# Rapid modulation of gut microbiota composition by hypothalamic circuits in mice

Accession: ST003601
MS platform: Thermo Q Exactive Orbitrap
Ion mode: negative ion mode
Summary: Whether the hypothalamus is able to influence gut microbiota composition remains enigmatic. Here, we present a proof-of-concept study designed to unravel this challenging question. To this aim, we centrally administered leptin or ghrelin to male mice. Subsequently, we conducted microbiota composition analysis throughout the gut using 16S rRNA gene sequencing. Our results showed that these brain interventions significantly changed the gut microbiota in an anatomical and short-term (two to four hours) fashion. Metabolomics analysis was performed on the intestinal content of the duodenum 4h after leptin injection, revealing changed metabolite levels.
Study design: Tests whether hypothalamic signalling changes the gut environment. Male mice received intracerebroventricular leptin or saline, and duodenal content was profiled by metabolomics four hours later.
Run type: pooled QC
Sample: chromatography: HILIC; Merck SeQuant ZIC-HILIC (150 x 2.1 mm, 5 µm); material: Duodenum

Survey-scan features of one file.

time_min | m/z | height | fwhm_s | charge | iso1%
27.65 | 90.9847 | 5.6e4 | 61 | - | -
27.65 | 365.8318 | 4.7e4 | 26 | - | -
27.70 | 182.9975 | 2.1e5 | 96 | - | -
27.70 | 112.9907 | 6.9e4 | 67 | - | -
27.75 | 91.9907 | 6.9e4 | 58 | - | -
27.75 | 247.9885 | 4.2e4 | 35 | - | -
27.75 | 272.9115 | 3.3e4 | 22 | - | -
27.81 | 187.8702 | 1.2e5 | 67 | - | -
27.81 | 195.9066 | 8.7e4 | 103 | - | -
27.81 | 244.8964 | 3.8e4 | 99 | - | -
27.81 | 122.0009 | 3.6e4 | 13 | - | -
27.81 | 139.0161 | 2.9e4 | 29 | - | -
27.86 | 217.8780 | 7.3e4 | 167 | - | -
27.86 | 145.8633 | 5.9e4 | 164 | - | -
27.86 | 148.0449 | 5.1e4 | 90 | - | -
27.86 | 194.9062 | 4.8e4 | 32 | - | -
27.86 | 160.9165 | 3.5e4 | 77 | - | -
27.91 | 122.8955 | 3.4e5 | 151 | - | -
27.91 | 182.9827 | 3.2e5 | 61 | - | -
27.91 | 187.8529 | 1.1e5 | 96 | - | -
27.91 | 154.9293 | 4.1e4 | 193 | - | -
27.91 | 225.0620 | 4.0e4 | 106 | - | -
27.91 | 168.8766 | 3.1e4 | 38 | - | -
27.91 | 266.8766 | 2.3e4 | 35 | - | -
27.91 | 134.0372 | 2.3e4 | 19 | - | -
27.96 | 145.9509 | 9.5e4 | 141 | - | -
27.96 | 142.9829 | 8.5e4 | 247 | - | -
27.96 | 264.8800 | 8.0e4 | 74 | - | -
27.96 | 262.9370 | 2.6e4 | 19 | - | -
28.02 | 135.9721 | 1.5e5 | 67 | - | -
28.02 | 240.8558 | 5.0e4 | 58 | - | -
28.02 | 242.8994 | 3.7e4 | 22 | - | -
28.02 | 127.8713 | 3.6e4 | 90 | - | -
28.02 | 233.9304 | 2.9e4 | 42 | - | -
28.02 | 304.2361 | 2.7e4 | 32 | - | -
28.07 | 187.8735 | 9.6e4 | 147 | - | -
28.07 | 248.8870 | 9.1e4 | 205 | - | -
28.07 | 363.8346 | 3.9e4 | 151 | - | -
28.13 | 197.8904 | 3.0e5 | 282 | - | -
28.13 | 187.8532 | 1.0e5 | 58 | - | -
28.13 | 267.8475 | 6.1e4 | 144 | - | -
28.18 | 141.8691 | 5.4e5 | 215 | - | -
28.18 | 182.9809 | 2.2e5 | 167 | - | -
28.18 | 289.9019 | 2.0e5 | 154 | - | -
28.18 | 61.9864 | 8.5e4 | 147 | - | -
28.18 | 160.8362 | 5.6e4 | 55 | - | -
28.18 | 262.8534 | 5.5e4 | 42 | - | -
28.18 | 237.8613 | 5.3e4 | 221 | - | -
28.18 | 183.0554 | 4.7e4 | 71 | - | -
28.18 | 142.9973 | 3.7e4 | 39 | - | -
28.23 | 168.8880 | 3.4e5 | 189 | - | -
28.23 | 316.9211 | 2.7e5 | 157 | - | -
28.23 | 265.8505 | 1.0e5 | 96 | - | -
28.23 | 320.8418 | 5.3e4 | 115 | - | -
28.23 | 125.0005 | 5.0e4 | 26 | - | -
28.23 | 182.9212 | 5.0e4 | 16 | - | -
28.23 | 322.8389 | 4.9e4 | 109 | - | -
28.23 | 210.9695 | 4.3e4 | 55 | - | -
28.23 | 144.9786 | 3.8e4 | 70 | - | -
28.23 | 140.9816 | 3.3e4 | 26 | - | -
28.29 | 207.9191 | 3.0e5 | 295 | - | -
28.29 | 91.0282 | 2.9e5 | 19 | - | -
28.29 | 146.9398 | 2.7e5 | 379 | - | -
28.29 | 224.9091 | 2.0e5 | 273 | - | -
28.29 | 315.8334 | 1.7e5 | 138 | - | -
28.29 | 317.8303 | 1.3e5 | 122 | - | -
28.29 | 220.8735 | 1.2e5 | 179 | - | -
28.29 | 163.8739 | 1.1e5 | 205 | - | -
28.29 | 265.8770 | 1.0e5 | 173 | - | -
28.29 | 91.0174 | 8.6e4 | 96 | - | -
28.29 | 291.8989 | 7.4e4 | 154 | - | -
28.29 | 138.9081 | 6.9e4 | 55 | - | -
28.29 | 229.9374 | 6.4e4 | 115 | - | -
28.29 | 153.9010 | 6.1e4 | 125 | - | -
28.29 | 91.0230 | 4.8e4 | 13 | - | -
28.29 | 164.0726 | 3.9e4 | 74 | - | -
28.29 | 62.0014 | 3.0e4 | 131 | - | -
28.29 | 136.0357 | 3.0e4 | 51 | - | -
28.34 | 180.9006 | 3.7e5 | 170 | - | -
28.34 | 143.8662 | 3.6e5 | 202 | - | -
28.34 | 218.8767 | 3.5e5 | 167 | - | -
28.34 | 170.8717 | 2.9e5 | 199 | - | -
28.34 | 90.9815 | 2.9e5 | 19 | - | -
28.34 | 186.8648 | 1.8e5 | 160 | - | -
28.34 | 136.9110 | 1.2e5 | 131 | - | -
28.34 | 157.8844 | 1.0e5 | 112 | - | -
28.34 | 199.8875 | 9.7e4 | 218 | - | -
28.34 | 125.8742 | 6.2e4 | 93 | - | -
28.34 | 254.0151 | 5.8e4 | 26 | - | -
28.34 | 390.8538 | 5.2e4 | 118 | - | -
28.34 | 132.0314 | 5.2e4 | 51 | - | -
28.34 | 265.9114 | 5.1e4 | 58 | - | -
28.34 | 229.0129 | 5.1e4 | 19 | - | -
28.34 | 136.8957 | 4.5e4 | 83 | - | -
28.34 | 312.0948 | 4.1e4 | 32 | - | -
28.34 | 201.9069 | 4.0e4 | 45 | - | -
28.34 | 467.3014 | 3.8e4 | 141 | - | -
28.34 | 336.8156 | 3.7e4 | 48 | - | -
28.34 | 165.0203 | 3.0e4 | 32 | - | -
28.34 | 253.8346 | 3.0e4 | 23 | - | -
